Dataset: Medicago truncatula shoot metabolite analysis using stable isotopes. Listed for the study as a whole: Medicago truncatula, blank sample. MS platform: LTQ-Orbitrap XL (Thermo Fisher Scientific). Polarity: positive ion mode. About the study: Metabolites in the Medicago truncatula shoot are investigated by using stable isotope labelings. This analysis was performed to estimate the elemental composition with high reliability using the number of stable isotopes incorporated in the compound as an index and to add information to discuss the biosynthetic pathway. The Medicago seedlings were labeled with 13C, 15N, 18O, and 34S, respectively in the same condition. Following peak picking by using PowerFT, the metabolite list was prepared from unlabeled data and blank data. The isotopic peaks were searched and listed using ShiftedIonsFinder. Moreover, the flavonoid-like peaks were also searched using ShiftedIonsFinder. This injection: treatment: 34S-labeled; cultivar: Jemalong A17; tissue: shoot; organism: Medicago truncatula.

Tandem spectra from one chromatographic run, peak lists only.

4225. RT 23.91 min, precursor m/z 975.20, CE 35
(271.15,4),
(307.16,3),
(353.24,22),
(354.10,5),
(447.26,19),
(448.41,4),
(529.07,20),
(530.04,7),
(543.01,4),
(583.45,2),
(623.01,8),
(709.46,2),
(730.11,2),
(798.98,100),
(800.13,59),
(826.80,2),
(852.62,2),
(876.91,4),
(905.41,2),
(907.56,2),
(925.29,3),
(931.35,3),
(932.06,3),
(939.50,3),
(944.41,3),
(957.22,13),
(958.45,4),
(964.30,3)

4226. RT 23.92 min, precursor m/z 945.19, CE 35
(271.10,11),
(272.19,4),
(323.15,8),
(324.09,3),
(384.39,2),
(447.27,8),
(448.23,5),
(499.27,13),
(499.91,3),
(571.19,4),
(624.43,3),
(677.09,3),
(749.67,3),
(769.07,47),
(769.99,100),
(774.33,3),
(788.29,2),
(791.63,3),
(862.35,3),
(870.62,3),
(895.17,3),
(901.45,5),
(902.50,7),
(909.51,2),
(914.19,2),
(927.06,3),
(928.13,7),
(928.90,4)

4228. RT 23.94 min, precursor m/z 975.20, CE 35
(271.20,3),
(335.03,1),
(353.16,11),
(447.16,9),
(529.06,9),
(534.69,1),
(623.18,1),
(798.98,100),
(800.01,3),
(828.27,1)

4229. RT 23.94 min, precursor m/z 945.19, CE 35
(271.09,12),
(323.07,11),
(383.41,2),
(447.13,12),
(499.03,10),
(623.42,3),
(769.02,100),
(869.70,1),
(900.34,1),
(901.26,1),
(912.44,2),
(913.52,2),
(926.29,3),
(927.20,3)

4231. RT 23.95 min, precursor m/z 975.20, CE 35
(271.15,5),
(272.20,5),
(353.18,21),
(354.26,11),
(447.28,27),
(448.25,10),
(528.92,9),
(530.22,4),
(623.15,4),
(754.71,5),
(778.64,5),
(781.40,3),
(799.04,73),
(800.10,100),
(802.16,5),
(807.25,4),
(813.28,4),
(852.45,5),
(863.77,4),
(878.00,3),
(930.13,5),
(931.55,15),
(932.58,5),
(937.91,3),
(939.35,10),
(943.36,13),
(957.28,11),
(958.38,14)

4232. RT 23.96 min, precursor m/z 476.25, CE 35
(175.21,85),
(193.18,16),
(228.37,7),
(318.48,10),
(319.15,25),
(357.32,21),
(358.19,13),
(388.38,7),
(395.45,15),
(411.47,15),
(412.46,16),
(420.41,13),
(422.32,7),
(430.30,8),
(431.33,20),
(432.33,25),
(439.52,10),
(440.41,10),
(444.23,8),
(447.94,14),
(451.57,8),
(452.66,11),
(454.03,9),
(457.77,100),
(458.41,80),
(459.51,30),
(460.48,9),
(467.16,39)

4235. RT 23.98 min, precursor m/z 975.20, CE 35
(271.19,4),
(335.07,1),
(353.19,13),
(447.28,11),
(529.08,10),
(623.17,3),
(686.39,1),
(799.03,100),
(832.98,1),
(942.96,1),
(956.21,2),
(957.30,4)

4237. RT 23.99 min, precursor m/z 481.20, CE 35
(287.13,1),
(289.24,33),
(463.19,100)

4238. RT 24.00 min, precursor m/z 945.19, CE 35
(271.14,20),
(323.16,15),
(375.41,1),
(383.15,2),
(384.52,3),
(447.14,16),
(499.10,11),
(539.53,1),
(606.31,1),
(623.27,1),
(741.83,2),
(749.04,1),
(751.82,1),
(768.56,20),
(769.19,100),
(869.43,4),
(900.44,1),
(901.36,2),
(908.95,2),
(926.33,8),
(927.19,2)

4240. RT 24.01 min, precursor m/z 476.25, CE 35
(175.24,100),
(193.08,43),
(209.17,3),
(225.20,3),
(226.31,4),
(227.19,7),
(249.04,5),
(313.13,3),
(318.96,22),
(357.30,10),
(411.37,14),
(412.47,4),
(413.16,4),
(415.45,3),
(416.27,4),
(430.25,4),
(431.34,10),
(433.20,6),
(439.25,7),
(440.50,5),
(441.26,4),
(451.43,3),
(452.44,3),
(456.29,8),
(457.22,26),
(458.07,46),
(459.32,9),
(460.67,9)

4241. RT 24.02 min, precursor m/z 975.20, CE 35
(271.23,5),
(335.23,5),
(353.10,12),
(447.16,13),
(447.79,1),
(471.29,2),
(495.92,2),
(529.05,8),
(529.84,2),
(558.31,2),
(623.18,6),
(678.49,2),
(768.57,2),
(799.07,100),
(812.19,1),
(813.40,2),
(829.57,2),
(861.85,1),
(930.68,3),
(931.54,3),
(937.81,3),
(938.96,3),
(943.64,4),
(945.65,2),
(952.63,3),
(956.43,7),
(957.37,3),
(958.32,3)

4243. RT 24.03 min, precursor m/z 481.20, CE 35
(215.21,2),
(233.13,1),
(245.22,3),
(287.15,7),
(289.12,100),
(437.24,4),
(445.00,2),
(463.27,99)

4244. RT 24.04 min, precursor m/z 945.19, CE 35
(271.11,14),
(323.00,8),
(383.36,4),
(384.47,3),
(446.59,2),
(447.26,10),
(499.03,10),
(562.29,1),
(593.24,2),
(623.24,2),
(722.16,1),
(736.12,1),
(769.07,100),
(774.25,1),
(844.52,1),
(869.42,3),
(881.56,3),
(899.36,2),
(900.48,1),
(901.61,2),
(912.31,1),
(913.21,2),
(926.36,7),
(927.43,2)

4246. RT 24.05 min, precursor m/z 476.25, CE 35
(145.15,1),
(147.10,2),
(175.15,100),
(193.11,63),
(226.16,1),
(227.11,2),
(249.04,1),
(319.08,2),
(357.36,2),
(402.44,1),
(411.42,2),
(412.77,3),
(416.34,3),
(429.15,1),
(430.23,1),
(431.25,3),
(432.25,1),
(440.20,1),
(451.58,1),
(456.40,3),
(457.23,5),
(458.17,8),
(459.15,1),
(459.86,2),
(460.76,2),
(465.46,1)

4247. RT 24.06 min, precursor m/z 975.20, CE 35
(271.22,6),
(299.58,1),
(334.92,2),
(353.21,11),
(447.08,14),
(529.21,9),
(605.34,1),
(623.23,3),
(672.32,1),
(685.43,2),
(692.08,2),
(731.55,2),
(789.66,1),
(799.06,100),
(836.71,2),
(855.47,1),
(913.65,1),
(915.29,1),
(930.50,2),
(939.28,1),
(943.47,1),
(956.19,5),
(957.17,7),
(962.58,1)

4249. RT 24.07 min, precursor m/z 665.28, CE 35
(556.28,1),
(615.29,12),
(621.37,2),
(629.26,2),
(631.93,1),
(632.62,1),
(633.28,6),
(647.16,100),
(648.31,1)

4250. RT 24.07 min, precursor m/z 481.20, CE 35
(245.18,5),
(287.16,8),
(289.07,100),
(437.32,4),
(463.20,9)

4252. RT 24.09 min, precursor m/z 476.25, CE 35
(147.23,2),
(175.17,100),
(193.06,61),
(249.18,2),
(415.47,1),
(416.45,1),
(431.29,1),
(457.45,3),
(459.26,2)

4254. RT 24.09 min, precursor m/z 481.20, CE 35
(245.13,4),
(287.14,8),
(289.12,100),
(437.23,4),
(463.23,5)

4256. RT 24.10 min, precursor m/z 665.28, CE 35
(508.27,1),
(538.32,1),
(556.28,2),
(615.21,13),
(621.13,1),
(629.45,1),
(632.28,1),
(633.22,7),
(647.18,100)

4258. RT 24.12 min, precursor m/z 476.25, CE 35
(147.12,2),
(175.14,100),
(193.08,59),
(249.06,1),
(416.38,1),
(431.18,1),
(456.41,1),
(457.25,1),
(458.10,2)

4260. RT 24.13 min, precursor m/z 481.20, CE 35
(245.15,4),
(287.15,7),
(289.16,100),
(437.24,4),
(463.34,4)

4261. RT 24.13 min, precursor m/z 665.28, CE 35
(508.12,1),
(524.21,1),
(538.33,2),
(556.34,3),
(615.30,15),
(632.35,2),
(633.26,6),
(646.50,11),
(647.13,100)

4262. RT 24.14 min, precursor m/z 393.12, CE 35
(149.01,1),
(307.25,5),
(331.28,2),
(349.19,100),
(375.37,2)

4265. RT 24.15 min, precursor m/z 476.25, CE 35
(147.16,2),
(175.19,100),
(193.13,58),
(249.09,1),
(412.68,1),
(432.39,1),
(444.06,1),
(454.28,1),
(457.80,3),
(458.48,2),
(460.05,1),
(467.13,1)

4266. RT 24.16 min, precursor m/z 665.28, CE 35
(538.41,2),
(556.23,3),
(614.76,1),
(615.41,11),
(632.46,1),
(633.28,5),
(647.15,100)

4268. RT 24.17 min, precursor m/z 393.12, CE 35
(149.09,2),
(150.03,1),
(271.00,1),
(307.21,5),
(331.23,2),
(349.22,100),
(375.33,5)

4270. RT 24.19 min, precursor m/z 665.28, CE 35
(556.37,2),
(615.39,9),
(633.30,2),
(647.20,100)

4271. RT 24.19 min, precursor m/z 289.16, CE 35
(157.11,2),
(235.14,7),
(253.12,100),
(271.02,47)

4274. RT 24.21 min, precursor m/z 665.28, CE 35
(338.37,1),
(343.28,1),
(439.98,1),
(496.28,1),
(509.36,2),
(510.22,2),
(511.42,5),
(526.93,1),
(529.21,1),
(539.31,6),
(541.33,1),
(556.43,3),
(557.32,6),
(581.59,2),
(587.60,1),
(589.33,1),
(590.26,4),
(615.60,2),
(616.44,14),
(622.19,7),
(622.83,2),
(630.35,4),
(631.35,2),
(633.56,4),
(634.19,14),
(646.26,2),
(648.20,100),
(657.74,2)

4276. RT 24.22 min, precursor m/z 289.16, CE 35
(157.15,2),
(235.11,7),
(253.10,100),
(254.24,1),
(271.02,46),
(272.11,1)

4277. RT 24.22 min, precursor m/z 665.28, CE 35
(508.40,1),
(509.36,2),
(510.44,1),
(524.16,1),
(538.36,2),
(556.34,4),
(615.22,13),
(629.30,1),
(632.45,3),
(633.28,6),
(647.17,100)

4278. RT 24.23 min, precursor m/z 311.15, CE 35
(223.08,1),
(231.17,3),
(249.17,100),
(251.21,21),
(253.28,2),
(259.20,2),
(265.18,2),
(275.25,2),
(286.75,1),
(290.81,3),
(292.61,4),
(293.28,49),
(299.37,3),
(301.63,1)

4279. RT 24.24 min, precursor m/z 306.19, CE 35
(144.02,3),
(253.03,1),
(265.17,1),
(271.13,2),
(287.41,1),
(289.02,100),
(297.01,2)

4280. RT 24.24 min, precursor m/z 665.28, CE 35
(509.23,4),
(511.24,3),
(538.62,1),
(539.34,3),
(556.40,3),
(557.35,2),
(590.32,2),
(615.25,1),
(616.28,13),
(620.06,3),
(622.44,2),
(630.17,2),
(633.27,3),
(634.28,12),
(648.19,100),
(649.35,1)

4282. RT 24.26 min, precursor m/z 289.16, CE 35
(157.14,1),
(235.22,7),
(253.11,100),
(254.21,1),
(271.02,48)

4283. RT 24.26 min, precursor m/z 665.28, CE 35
(301.25,1),
(319.26,1),
(337.27,1),
(508.27,3),
(509.30,2),
(510.28,3),
(538.31,2),
(542.25,2),
(556.41,4),
(615.20,14),
(621.49,1),
(629.17,4),
(632.72,5),
(633.41,7),
(647.21,100)

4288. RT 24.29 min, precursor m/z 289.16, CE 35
(157.06,1),
(171.31,1),
(235.07,6),
(253.11,100),
(254.12,1),
(270.46,11),
(271.10,42),
(272.27,1)

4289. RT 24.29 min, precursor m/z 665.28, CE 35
(301.26,5),
(319.26,8),
(337.10,7),
(345.06,1),
(458.28,1),
(464.33,1),
(480.11,1),
(482.24,1),
(496.32,2),
(508.17,4),
(509.37,3),
(510.31,2),
(512.24,2),
(514.31,1),
(542.16,4),
(556.37,2),
(603.38,1),
(615.18,15),
(621.42,1),
(628.71,4),
(629.37,14),
(631.50,1),
(632.49,4),
(633.23,18),
(647.19,100),
(648.09,1)

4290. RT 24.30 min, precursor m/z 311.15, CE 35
(187.28,2),
(193.13,4),
(209.20,2),
(223.18,5),
(227.36,3),
(231.26,3),
(233.23,2),
(237.31,5),
(239.44,2),
(241.23,2),
(249.18,100),
(251.23,29),
(253.16,6),
(257.45,2),
(259.03,5),
(265.15,6),
(268.27,2),
(269.35,2),
(275.37,6),
(279.24,3),
(281.32,5),
(283.30,3),
(288.94,3),
(290.81,4),
(293.14,81),
(294.32,4),
(299.41,7),
(302.11,5)

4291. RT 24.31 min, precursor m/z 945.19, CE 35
(271.14,12),
(323.14,9),
(447.34,11),
(499.16,7),
(764.44,1),
(768.50,5),
(769.19,100),
(774.65,1),
(800.10,1),
(878.59,1),
(900.46,2),
(904.34,2),
(908.07,1),
(912.21,1),
(913.28,2),
(926.29,5),
(927.37,4)

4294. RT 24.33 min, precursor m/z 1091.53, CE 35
(409.08,29),
(455.18,39),
(472.86,47),
(513.66,28),
(565.00,42),
(766.99,38),
(788.61,29),
(873.37,37),
(885.69,31),
(915.08,35),
(928.96,50),
(945.00,36),
(953.98,33),
(957.23,27),
(1027.22,37),
(1032.40,35),
(1034.41,28),
(1045.27,56),
(1046.32,81),
(1048.49,36),
(1054.35,31),
(1059.88,31),
(1064.80,60),
(1067.18,33),
(1068.82,34),
(1070.72,78),
(1071.80,83),
(1072.98,100)

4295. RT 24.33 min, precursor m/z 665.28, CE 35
(255.24,1),
(259.15,2),
(301.22,13),
(319.15,16),
(329.21,1),
(337.08,17),
(345.05,3),
(480.31,1),
(482.34,1),
(496.39,1),
(508.27,2),
(509.25,2),
(510.20,2),
(512.21,4),
(514.10,2),
(542.26,3),
(556.37,2),
(605.26,1),
(615.17,19),
(629.14,40),
(632.63,5),
(633.34,18),
(646.66,10),
(647.27,100)

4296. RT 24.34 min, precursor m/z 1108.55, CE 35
(447.23,17),
(497.24,28),
(522.64,14),
(536.27,11),
(542.56,4),
(551.84,16),
(580.32,16),
(647.35,9),
(695.42,22),
(701.25,19),
(821.00,9),
(837.83,13),
(842.14,13),
(860.62,41),
(936.62,14),
(944.59,34),
(946.34,90),
(947.70,19),
(950.34,26),
(962.63,23),
(987.51,15),
(1064.31,83),
(1072.39,49),
(1076.46,70),
(1083.65,5),
(1090.23,100)

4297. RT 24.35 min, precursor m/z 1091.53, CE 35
(348.35,25),
(372.97,15),
(423.08,17),
(583.38,31),
(585.44,55),
(700.17,22),
(718.12,16),
(844.29,13),
(876.55,30),
(883.62,28),
(890.96,25),
(895.42,42),
(900.52,16),
(910.97,16),
(918.64,15),
(923.61,36),
(928.60,34),
(945.68,13),
(959.66,36),
(964.10,22),
(969.43,19),
(989.47,51),
(1021.09,19),
(1029.19,39),
(1048.59,89),
(1063.64,46),
(1074.24,100),
(1077.45,34)

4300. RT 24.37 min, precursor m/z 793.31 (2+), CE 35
(263.19,3),
(279.06,5),
(318.34,6),
(393.37,4),
(444.21,4),
(468.33,11),
(525.23,13),
(534.25,100),
(534.93,43),
(543.29,15),
(543.92,4),
(550.36,3),
(640.91,5),
(703.28,6),
(704.12,4),
(727.27,4),
(761.42,4),
(997.34,4),
(1025.41,4),
(1043.37,100),
(1044.37,44),
(1045.39,12),
(1175.35,48),
(1176.41,28),
(1177.53,3),
(1279.31,4),
(1321.49,3),
(1453.36,3)

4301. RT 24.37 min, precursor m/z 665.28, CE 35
(259.14,2),
(283.18,1),
(301.22,14),
(319.19,19),
(336.59,1),
(337.20,18),
(345.04,1),
(480.36,1),
(482.20,1),
(508.25,3),
(510.17,2),
(512.29,2),
(514.27,1),
(542.05,2),
(556.41,2),
(615.13,16),
(628.69,9),
(629.36,35),
(632.66,4),
(633.27,13),
(647.19,100),
(648.06,1)

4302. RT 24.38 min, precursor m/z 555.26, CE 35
(307.14,26),
(367.48,7),
(387.28,11),
(391.30,6),
(392.36,8),
(393.36,31),
(435.23,9),
(451.04,12),
(456.08,6),
(459.89,7),
(465.06,9),
(469.20,13),
(473.24,10),
(491.11,13),
(493.64,9),
(495.10,12),
(498.84,21),
(505.05,8),
(509.43,11),
(511.25,47),
(519.44,12),
(523.03,43),
(524.11,8),
(536.49,15),
(537.17,100),
(538.38,17),
(540.37,6),
(545.69,9)

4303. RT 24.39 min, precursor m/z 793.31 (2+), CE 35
(263.28,2),
(279.01,3),
(318.27,4),
(329.22,2),
(393.20,3),
(444.23,5),
(468.37,10),
(525.18,8),
(527.43,2),
(534.33,100),
(543.25,12),
(543.88,2),
(550.26,3),
(613.21,3),
(640.26,4),
(703.35,5),
(727.26,4),
(761.26,2),
(775.37,3),
(997.38,3),
(1025.33,2),
(1043.29,80),
(1044.34,25),
(1175.29,44),
(1176.39,14),
(1279.21,5),
(1321.37,3),
(1453.37,3)

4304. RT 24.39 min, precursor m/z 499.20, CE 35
(173.16,7),
(197.09,4),
(205.18,6),
(215.17,21),
(233.11,27),
(250.66,12),
(251.28,31),
(271.04,5),
(323.32,10),
(335.14,12),
(337.33,17),
(352.34,10),
(352.97,51),
(377.16,11),
(394.93,35),
(413.35,5),
(426.59,5),
(434.53,7),
(444.94,5),
(453.04,7),
(454.22,18),
(455.41,100),
(463.09,10),
(466.33,7),
(467.18,8),
(469.28,5),
(480.72,27),
(481.32,60)

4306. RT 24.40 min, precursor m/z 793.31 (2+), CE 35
(279.09,3),
(318.34,2),
(444.23,7),
(468.18,6),
(477.52,2),
(525.22,9),
(534.25,72),
(534.90,29),
(543.32,14),
(550.66,3),
(613.19,3),
(640.29,5),
(703.46,6),
(761.36,2),
(770.97,2),
(773.56,2),
(997.60,4),
(1025.41,4),
(1043.32,100),
(1044.40,37),
(1045.38,9),
(1175.34,42),
(1176.34,21),
(1177.34,5),
(1279.21,6),
(1280.27,3),
(1321.11,3),
(1453.34,4)
